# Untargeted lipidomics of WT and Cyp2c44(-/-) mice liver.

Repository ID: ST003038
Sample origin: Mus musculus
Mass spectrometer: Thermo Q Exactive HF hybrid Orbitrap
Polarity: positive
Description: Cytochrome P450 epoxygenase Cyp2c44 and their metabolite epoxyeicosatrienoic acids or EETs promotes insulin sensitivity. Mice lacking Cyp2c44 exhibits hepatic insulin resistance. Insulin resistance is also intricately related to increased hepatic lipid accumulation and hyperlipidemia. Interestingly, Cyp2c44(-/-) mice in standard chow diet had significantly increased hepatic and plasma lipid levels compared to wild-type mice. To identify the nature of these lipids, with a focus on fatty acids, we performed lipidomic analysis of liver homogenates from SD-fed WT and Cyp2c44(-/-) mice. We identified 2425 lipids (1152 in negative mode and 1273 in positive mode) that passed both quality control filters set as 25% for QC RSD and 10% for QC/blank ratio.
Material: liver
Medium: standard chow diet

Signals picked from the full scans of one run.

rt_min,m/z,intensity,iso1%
7.43,519.4400,2.7e6,-
7.43,435.3464,1.7e6,-
7.43,536.4663,1.7e6,-
7.43,748.5139,1.0e6,-
7.44,440.3728,4.3e6,29
7.44,874.5821,3.7e6,48
7.44,867.5941,3.3e6,-
7.44,312.3260,2.8e6,-
7.44,698.4552,2.7e6,-
7.44,804.5180,2.3e6,57
7.44,714.5337,2.2e6,55
7.44,906.5718,1.9e6,-
7.44,423.3462,1.6e6,-
7.46,568.4572,7.4e6,-
7.46,597.4296,3.2e6,-
7.46,456.3676,3.2e6,-
7.46,299.2580,1.4e6,-
7.46,656.5095,1.3e6,40
7.47,854.4986,2.5e6,-
7.47,341.3049,1.7e6,-
7.47,522.3914,1.6e6,-
7.47,609.4316,1.4e6,-
7.48,804.5565,4.1e6,54
7.48,788.5230,4.0e6,50
7.48,682.5265,3.6e6,42
7.48,507.4766,3.2e6,35
7.48,568.5297,1.9e6,43
7.48,465.4295,1.9e6,35
7.48,542.5137,1.2e6,-
7.50,801.5849,7.6e6,-
7.50,505.4607,2.5e6,40
7.50,856.5735,1.9e6,-
7.50,666.4951,1.6e6,44
7.51,839.5637,7.3e6,-
7.51,780.5565,5.1e6,48
7.51,810.5290,4.5e6,48
7.51,393.3360,3.9e6,28
7.51,605.4405,3.1e6,-
7.51,410.3625,2.3e6,-
7.51,406.3889,2.0e6,-
7.51,832.5359,1.8e6,58
7.51,361.2736,1.7e6,-
7.51,854.6570,1.7e6,67
7.51,936.5827,1.7e6,48
7.51,457.2707,1.2e6,45
7.51,843.5217,1.2e6,-
7.51,730.5016,1.2e6,52
7.51,594.5456,1.1e6,-
7.51,333.2059,1.0e6,-
7.53,484.4717,5.6e6,30
7.53,468.3502,2.7e6,-
7.53,467.4455,2.6e6,-
7.53,620.4534,2.4e6,36
7.53,777.5814,2.1e6,-
7.53,387.2895,1.8e6,-
7.53,598.5406,1.4e6,-
7.53,869.5351,1.1e6,-
7.54,454.3887,5.9e6,26
7.54,554.5143,4.4e6,39
7.54,419.3496,2.1e6,27
7.54,470.3834,2.0e6,-
7.54,537.4877,1.9e6,36
7.54,901.5456,1.4e6,-
7.54,288.1804,1.0e6,-
7.56,776.2340,7.4e6,72
7.56,826.5415,5.2e6,53
7.56,585.4313,2.2e6,-
7.57,762.5084,8.2e6,48
7.57,559.4144,2.1e6,-
7.57,608.5610,1.7e6,35
7.57,624.4499,1.6e6,-
7.57,658.5270,1.1e6,-
7.59,842.5917,9.2e6,48
7.59,337.2736,6.2e6,24
7.59,830.4980,4.7e6,57
7.59,673.4729,4.5e6,-
7.59,819.5187,3.6e6,-
7.59,870.5504,2.1e6,50
7.59,684.5422,1.9e6,44
7.59,540.4473,1.8e6,-
7.59,750.5087,1.2e6,-
7.59,841.5034,1.0e6,-
7.59,801.5117,1.0e6,-
7.60,606.4489,9.4e6,38
7.60,758.5348,6.3e6,44
7.60,788.5240,6.0e6,49
7.60,312.3260,2.4e6,-
7.60,638.5717,2.1e6,51
7.60,876.5556,1.8e6,-
7.60,568.4213,1.4e6,-
7.60,214.0894,1.2e6,-
7.62,413.8013,2.8e6,35
7.62,426.8090,2.2e6,-
7.62,672.1312,1.8e6,65
7.63,640.4145,4.8e6,42
7.63,590.4786,2.7e6,30
7.63,623.3870,2.6e6,-
7.63,636.4845,2.0e6,52
7.63,902.5793,1.1e6,-
7.65,431.3151,4.6e6,29
7.65,602.4159,4.5e6,-
7.65,828.6087,3.1e6,27
7.65,592.4607,2.8e6,36
7.65,696.5211,2.7e6,42
7.65,452.3728,1.8e6,-
7.65,794.5345,1.5e6,44
7.65,407.3515,1.1e6,-
7.66,640.5152,9.5e6,46
7.66,886.5599,9.5e6,57
7.66,786.5652,7.5e6,48
7.66,629.4397,6.7e6,42
7.66,573.4514,5.8e6,39
7.66,698.5363,4.9e6,46
7.66,784.5494,4.6e6,50
7.66,367.3180,4.4e6,-
7.66,441.2969,4.1e6,-
7.66,659.3906,4.0e6,35
7.66,603.4253,3.8e6,41
7.66,784.5896,3.6e6,50
7.66,478.4247,3.4e6,-
7.66,645.4710,3.3e6,47
7.66,808.5476,3.3e6,-
7.66,784.4932,3.0e6,41
7.66,730.5015,2.8e6,60
7.66,716.5471,2.8e6,48
7.66,776.5251,2.7e6,49
7.66,627.4249,2.7e6,53
7.66,748.5518,2.6e6,48
7.66,668.4086,2.2e6,-
7.66,498.4514,2.1e6,-
7.66,589.4831,1.9e6,-
7.66,650.5008,1.8e6,43
7.66,655.4613,1.7e6,-
7.66,770.5344,1.6e6,64
7.66,682.4899,1.5e6,-
7.66,552.4389,1.5e6,-
7.66,768.5583,1.2e6,-
7.66,608.4552,1.1e6,-
7.66,563.5035,1.1e6,-
7.66,870.6246,1.1e6,-
7.66,595.4347,1.0e6,-
7.66,723.5150,1.0e6,-
7.67,752.5239,8.3e6,56
7.67,814.5609,8.0e6,51
7.67,792.5775,7.0e6,44
7.67,862.5610,6.8e6,57
7.67,756.5193,5.6e6,43
7.67,673.5024,5.4e6,38
7.67,355.3680,5.2e6,-
7.67,764.5231,4.5e6,48
7.67,647.4859,4.4e6,43
7.67,671.4864,4.3e6,-
7.67,347.1851,3.3e6,28
7.67,788.5795,3.2e6,44
7.67,624.5193,3.2e6,43
7.67,612.5568,3.2e6,40
7.67,498.4870,3.1e6,-
7.67,746.5373,2.9e6,46
7.67,718.5633,2.1e6,-
7.67,376.2972,2.1e6,-
7.67,801.5472,2.1e6,-
7.67,301.2160,2.0e6,-
7.67,613.4450,2.0e6,32
7.67,496.3391,1.9e6,-
7.67,611.4297,1.7e6,-
7.67,690.5310,1.6e6,42
7.67,754.5004,1.5e6,61
7.67,627.4606,1.4e6,-
7.67,664.5147,1.4e6,47
7.67,758.5712,1.4e6,-
7.67,205.6372,1.3e6,-
7.67,688.5171,1.3e6,-
7.67,661.4302,1.3e6,-
7.67,629.4755,1.3e6,-
7.67,810.6031,1.2e6,-
7.67,692.5468,1.2e6,-
7.67,445.3667,1.1e6,-
7.67,605.4796,1.1e6,-
7.67,617.5113,1.1e6,-
7.67,205.6434,1.1e6,-
7.67,560.4330,1.1e6,-
7.67,689.4723,1.0e6,-
7.68,552.1959,8.8e6,46
7.68,844.6049,3.6e6,43
7.68,762.4730,2.4e6,-
7.68,836.5828,2.3e6,54
7.68,782.5735,2.2e6,-
7.68,405.7854,1.7e6,66
7.68,760.5236,1.7e6,-
7.68,488.3938,1.6e6,-
7.68,860.5218,1.2e6,-
7.68,409.3297,1.2e6,-
7.68,740.5241,1.2e6,-
7.68,524.3692,1.1e6,-
7.68,688.4646,1.1e6,-
7.68,948.5580,1.0e6,-
7.69,846.5636,6.7e6,48
7.69,425.3598,6.2e6,26
7.69,420.4043,6.2e6,27
7.69,471.2863,4.9e6,30
7.69,812.5442,4.5e6,52
7.69,806.5708,3.9e6,50
7.69,622.5045,3.1e6,-
7.69,880.6445,2.4e6,53
7.69,832.5856,1.8e6,52
7.69,406.3308,1.5e6,-
7.69,587.5005,1.4e6,-
7.69,652.5876,1.3e6,-
7.69,876.6104,1.3e6,-
7.69,565.5190,1.2e6,-
7.69,659.4502,1.1e6,-
7.69,300.9898,1.1e6,-
7.69,740.4862,1.1e6,-
7.69,874.5905,1.0e6,-
7.71,582.5455,7.0e6,40
7.71,874.5392,4.0e6,56
7.71,615.4991,3.4e6,44
7.71,870.5614,3.3e6,56
7.71,726.5082,2.9e6,41
7.71,872.5751,2.4e6,-
7.71,660.5128,2.4e6,-
7.71,592.4921,1.4e6,-
7.71,634.5413,1.2e6,-
7.71,317.2109,1.1e6,-
7.71,423.3464,1.0e6,-
7.72,557.4564,1.0e7,39
7.72,636.4480,8.1e6,41
7.72,650.5359,7.0e6,36
7.72,621.4357,4.6e6,44
7.72,654.4943,3.8e6,56
7.72,887.6381,2.3e6,59
7.72,686.4850,1.6e6,-
7.72,816.5193,1.5e6,-
7.72,538.3840,1.3e6,-
7.72,498.4150,1.3e6,-
7.73,882.6833,7.8e6,55
7.73,1070.7852,1.8e6,76
7.73,562.4495,1.5e6,-
7.73,627.3610,1.2e6,-
7.73,489.3119,1.1e6,-
7.75,519.5127,2.8e6,-
7.75,537.5233,2.6e6,-
7.75,299.2004,2.6e6,25
7.75,670.4900,2.5e6,-
7.75,906.5743,2.0e6,-
7.75,882.5296,1.8e6,54
7.75,876.5522,1.3e6,-
7.76,762.5079,8.7e6,48
7.76,587.4305,8.3e6,-
7.76,604.4571,7.1e6,32
7.76,648.5202,4.7e6,46
7.76,888.5765,4.2e6,53
7.76,631.4945,2.6e6,47
7.76,673.5284,2.5e6,55
7.76,668.6175,1.6e6,47
7.77,738.5080,2.8e6,49
7.77,564.5349,1.8e6,-
7.77,825.5472,1.4e6,-
7.77,1114.7828,1.4e6,-
7.77,842.5357,1.4e6,-
7.77,808.5871,1.3e6,-
7.77,664.4793,1.2e6,45
7.79,698.4554,9.2e6,49
7.79,806.5338,8.3e6,57
7.79,764.5230,6.7e6,47
7.79,555.4408,5.9e6,42
7.79,812.5813,5.3e6,53
7.79,788.5225,5.0e6,50
7.79,665.4333,3.9e6,-
7.79,315.1954,2.8e6,20
7.79,482.4925,2.3e6,-
7.79,454.3884,2.2e6,-
7.79,710.4553,1.5e6,-
7.79,681.4279,1.5e6,-
7.79,658.5414,1.4e6,-
7.79,672.5201,1.3e6,-
7.79,255.1743,1.2e6,-
7.80,814.5601,7.4e6,53
7.80,702.5078,5.8e6,35
7.80,808.5478,4.0e6,38
7.80,924.5612,4.0e6,47
7.80,538.4015,3.6e6,30
7.80,587.4665,2.4e6,48
7.80,756.5192,1.7e6,42
7.80,480.4043,1.4e6,-
7.80,800.5454,1.3e6,60
7.80,662.5724,1.2e6,47
7.81,896.6985,8.8e6,60
7.81,283.2055,6.6e6,26
7.81,552.5340,6.0e6,36
7.81,539.4451,4.3e6,48
7.81,885.5496,2.4e6,53
7.81,902.5770,2.4e6,49
7.81,920.5878,2.1e6,59
7.81,636.5201,1.7e6,-
7.81,571.4723,1.1e6,-
7.81,463.3778,1.1e6,-
7.82,472.3991,2.4e6,-
7.82,668.5096,1.5e6,44
7.82,209.1534,1.1e6,-
7.82,219.6385,1.1e6,-
7.82,1052.8541,1.1e6,-
7.84,608.4882,9.9e6,40
7.84,752.5237,9.6e6,52
7.84,850.2524,5.1e6,77
7.84,570.5457,3.8e6,40
7.84,836.5430,2.7e6,66
7.84,568.4578,1.9e6,50
7.84,812.5451,1.6e6,-
7.84,640.5867,1.2e6,-
7.84,736.5725,1.1e6,-
7.85,599.4450,9.1e6,38
7.85,285.2210,5.4e6,22
7.85,594.4500,4.3e6,34
7.85,592.4685,3.1e6,-
7.85,712.4706,2.8e6,50
7.85,468.4770,1.7e6,32
7.85,461.3971,1.4e6,-
7.85,908.6992,1.4e6,72
7.85,333.2057,1.2e6,-
7.86,307.1900,9.0e6,19
7.86,796.5497,8.2e6,57
7.86,576.4650,6.9e6,32
7.86,339.2889,5.3e6,19
7.86,1112.7669,5.2e6,74
7.86,385.2731,3.7e6,35
7.86,760.4926,3.5e6,41
7.86,593.4925,3.1e6,31
7.86,611.4469,2.5e6,-
7.86,267.2105,2.2e6,-
7.86,846.5660,2.1e6,59
7.86,546.4502,1.8e6,44
7.86,638.5344,1.4e6,-
7.88,573.4287,7.4e6,24
7.88,566.4545,6.1e6,32
7.88,477.4659,5.5e6,39
7.88,858.5285,2.5e6,50
7.88,828.6067,2.2e6,38
7.88,470.4551,2.0e6,-
7.88,641.3753,1.7e6,-
7.88,585.4299,1.5e6,-
7.88,505.4001,1.4e6,-
7.89,915.6694,9.2e6,62
7.89,512.4662,7.7e6,38
7.89,816.5549,6.0e6,55
7.89,931.6431,5.0e6,59
7.89,796.5131,2.8e6,44
7.89,506.4188,2.4e6,30
7.89,448.3016,1.3e6,-
7.89,258.1697,1.2e6,-
7.89,209.0805,1.1e6,-
7.90,900.5609,7.8e6,55
7.90,1068.8055,7.0e6,81
7.90,728.5232,6.7e6,52
7.90,605.4393,5.9e6,45
7.90,620.4921,5.7e6,37
7.90,331.1899,4.0e6,-
7.90,492.4042,3.3e6,39
7.90,700.5517,2.4e6,-
7.90,365.3041,1.9e6,-
7.90,450.7248,1.7e6,-
7.90,739.5064,1.6e6,-
7.90,589.4835,1.5e6,-
7.90,549.5219,1.5e6,-
7.90,610.5756,1.3e6,-
7.90,998.5818,1.2e6,-
7.90,758.5339,1.1e6,48
7.90,637.5213,9.8e5,-
7.91,566.5500,8.3e6,41
7.91,1142.8135,8.1e6,78
7.91,347.1852,2.8e6,-
7.91,850.5454,2.6e6,45
7.91,652.4800,2.4e6,36
7.91,349.2371,2.2e6,33
7.91,437.3262,1.2e6,-
7.91,227.6741,1.1e6,-
7.93,808.5126,6.5e6,48
7.93,289.1794,5.5e6,18
7.93,479.4808,5.0e6,37
7.93,447.4034,4.0e6,28
7.93,781.5197,2.7e6,-
7.93,1021.8266,1.7e6,-
7.93,547.5057,1.6e6,43
7.93,857.5179,1.1e6,-
7.93,507.4757,1.1e6,-
7.94,790.5387,5.1e6,46
7.94,447.2986,4.3e6,-
7.94,668.5465,4.2e6,42
7.94,870.6015,3.5e6,65
7.94,642.5303,3.2e6,40
7.94,459.3461,2.1e6,29
7.94,597.4870,1.8e6,-
7.94,596.5612,1.7e6,-
7.94,213.6382,1.7e6,-
7.94,661.5278,1.5e6,-
7.94,213.6447,1.4e6,-
7.94,746.1498,1.3e6,73
7.94,650.6091,1.1e6,-
7.96,864.5910,9.1e6,55
7.96,814.5622,3.6e6,45
